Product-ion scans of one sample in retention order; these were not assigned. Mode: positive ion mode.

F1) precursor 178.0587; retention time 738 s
strong (>30%): 178.0586
medium (5-30%): 133.0378
weak (<5%): 87.9946 106.9155

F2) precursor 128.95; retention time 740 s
strong (>30%): 83.0607
medium (5-30%): 56.0499

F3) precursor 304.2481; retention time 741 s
strong (>30%): 69.0700 111.1163
medium (5-30%): 53.0028 55.0547 199.1685
weak (<5%): 83.0858

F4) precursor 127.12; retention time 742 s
strong (>30%): 84.0810
medium (5-30%): 58.0652 127.1227

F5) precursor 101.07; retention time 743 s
strong (>30%): 59.0606 84.0444
medium (5-30%): 56.0499 60.0447
weak (<5%): 101.0713

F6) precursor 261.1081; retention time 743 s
strong (>30%): 83.0600 129.0654
medium (5-30%): 56.0498 84.0444 132.0652 261.1079
weak (<5%): 86.0596 202.0849 243.0972

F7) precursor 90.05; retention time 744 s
strong (>30%): 72.0805
medium (5-30%): 70.0650
weak (<5%): 57.0574

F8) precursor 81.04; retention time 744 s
strong (>30%): 53.9978 54.0343
weak (<5%): 69.8878 69.9960

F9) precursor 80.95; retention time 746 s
strong (>30%): 53.9976 54.0343
medium (5-30%): 80.9479
weak (<5%): 58.9174

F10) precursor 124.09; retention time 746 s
strong (>30%): 124.0867
medium (5-30%): 82.9452 83.0599
weak (<5%): 56.0497 96.0443

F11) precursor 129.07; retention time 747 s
strong (>30%): 83.0607
medium (5-30%): 56.0499

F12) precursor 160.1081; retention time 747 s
strong (>30%): 55.0545 100.0756 101.0600 160.1083
medium (5-30%): 56.0499 59.0493 60.0559 82.0652 83.0492 118.0860
weak (<5%): 72.0804 77.0359 81.0350 125.0705 142.0865 143.0813

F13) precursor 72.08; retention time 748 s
strong (>30%): 72.0810
medium (5-30%): 55.0547 57.0574
weak (<5%): 53.0389 56.0497

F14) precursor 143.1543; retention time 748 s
strong (>30%): 72.0811 100.1125
medium (5-30%): 55.0544 58.0657 86.0967 143.1544
weak (<5%): 60.9579 70.0649 88.0228 98.0960 114.1154

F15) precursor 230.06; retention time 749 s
strong (>30%): 60.0559 116.0012 161.0229 189.0167
medium (5-30%): 61.9795 63.9949 88.9904 100.9908 108.0431
weak (<5%): 143.0115 171.0074 213.0276

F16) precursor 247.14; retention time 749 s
strong (>30%): 82.0652 124.0865 247.1406
medium (5-30%): 67.0544 70.0649 72.0555 74.0238 84.0809 98.0721 116.0817 125.0705 171.0753 187.1184 211.1178 229.1301
weak (<5%): 55.9678 76.8937 117.9558 126.1023

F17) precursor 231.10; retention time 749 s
strong (>30%): 70.0650
medium (5-30%): 60.0557 116.0011 190.0213
weak (<5%): 117.0041 162.0238

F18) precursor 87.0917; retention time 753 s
strong (>30%): 70.0650
medium (5-30%): 53.0390 58.0652 87.0919

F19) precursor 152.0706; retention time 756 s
strong (>30%): 110.0598 152.0712
medium (5-30%): 65.0387 69.0699 111.0442

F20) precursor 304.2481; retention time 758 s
strong (>30%): 69.0700 111.1164
medium (5-30%): 55.0547 199.1683
weak (<5%): 53.0027 83.0858

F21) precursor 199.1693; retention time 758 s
strong (>30%): 69.0700 111.1163
medium (5-30%): 53.0023 55.0548
weak (<5%): 83.0858 158.1531 181.0734

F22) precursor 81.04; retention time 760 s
strong (>30%): 54.0343
medium (5-30%): 53.9977

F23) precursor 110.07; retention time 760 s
strong (>30%): 56.0498 83.0608 93.0445 110.0717
medium (5-30%): 68.0885

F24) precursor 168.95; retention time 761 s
strong (>30%): 100.0751 128.9541
medium (5-30%): 62.9819 123.0561 124.1130 125.1077 128.0177
weak (<5%): 128.0452

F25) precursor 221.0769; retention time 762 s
strong (>30%): 60.0449 70.0290 74.0239 88.0393 105.0335 106.0495 130.0504 175.0725 203.0667
medium (5-30%): 56.9651 72.0659 82.9137 84.0444 116.0343 134.0125 162.0767 204.0667 221.0756

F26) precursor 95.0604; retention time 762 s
strong (>30%): 53.9978 54.0343 95.0602
medium (5-30%): 68.0496
weak (<5%): 73.9357

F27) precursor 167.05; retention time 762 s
strong (>30%): 126.0218
medium (5-30%): 108.0113
weak (<5%): 125.1077 139.1233

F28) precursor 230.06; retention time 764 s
strong (>30%): 60.0559 116.0012 161.0231 189.0167
medium (5-30%): 61.9797 63.9949 88.9901 100.9907 108.0432
weak (<5%): 86.0346 143.0115 171.0074 213.0276

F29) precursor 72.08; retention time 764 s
strong (>30%): 72.0810
medium (5-30%): 55.0547 57.0578
weak (<5%): 53.0389 56.0497

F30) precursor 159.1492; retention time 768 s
strong (>30%): 72.0810 86.0839 159.1500
medium (5-30%): 55.0547 70.0649 83.0492 98.0961 100.0754 115.1233 116.1067 118.0616 142.1235

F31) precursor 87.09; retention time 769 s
strong (>30%): 70.0650
medium (5-30%): 53.0390 58.0656 87.0919

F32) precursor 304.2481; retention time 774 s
strong (>30%): 69.0701 111.1165
medium (5-30%): 53.0024 55.0544 199.1685
weak (<5%): 83.0851 164.9301

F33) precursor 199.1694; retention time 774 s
strong (>30%): 69.0700 111.1163
medium (5-30%): 53.0027 55.0544
weak (<5%): 74.0964 83.0858 149.1283 158.1531

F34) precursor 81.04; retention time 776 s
strong (>30%): 53.9977 54.0343
weak (<5%): 78.0848

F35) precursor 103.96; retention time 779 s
strong (>30%): 58.0651 62.9821
medium (5-30%): 52.9562 86.0596

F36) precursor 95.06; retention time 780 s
strong (>30%): 53.9978 54.0343 95.0601
medium (5-30%): 68.0496

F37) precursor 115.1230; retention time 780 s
strong (>30%): 55.0547 72.0810 74.0964
medium (5-30%): 57.0579
weak (<5%): 98.0960 115.1233

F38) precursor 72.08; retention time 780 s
strong (>30%): 72.0810
medium (5-30%): 55.0547 57.0578
weak (<5%): 53.0389 56.0497

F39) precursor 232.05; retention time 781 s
strong (>30%): 60.0558 117.9981 163.0196 191.0140 232.0518
medium (5-30%): 65.9922 90.9867 108.0431 190.9940
weak (<5%): 128.9542 140.8639

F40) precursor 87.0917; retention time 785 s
strong (>30%): 70.0651
medium (5-30%): 53.0390 58.0656 87.0920

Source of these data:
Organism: Homo sapiens
Acquired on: Q Exactive
Preparation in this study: Urine (5 uL) extracted in chloroform/methanol/water (1:3:1) at 4 C, centrifuged; pHILIC (ZIC-pHILIC) LC, Q Exactive Orbitrap, positive mode Top5/Top10 MS/MS.
Run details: smoking: NonSmoker; clinical group: resistant hypertension patients; method: pHILIC, Q Exactive, positive mode MS/MS; material: urine; extract: chloroform/methanol/water (1:3:1)
Title: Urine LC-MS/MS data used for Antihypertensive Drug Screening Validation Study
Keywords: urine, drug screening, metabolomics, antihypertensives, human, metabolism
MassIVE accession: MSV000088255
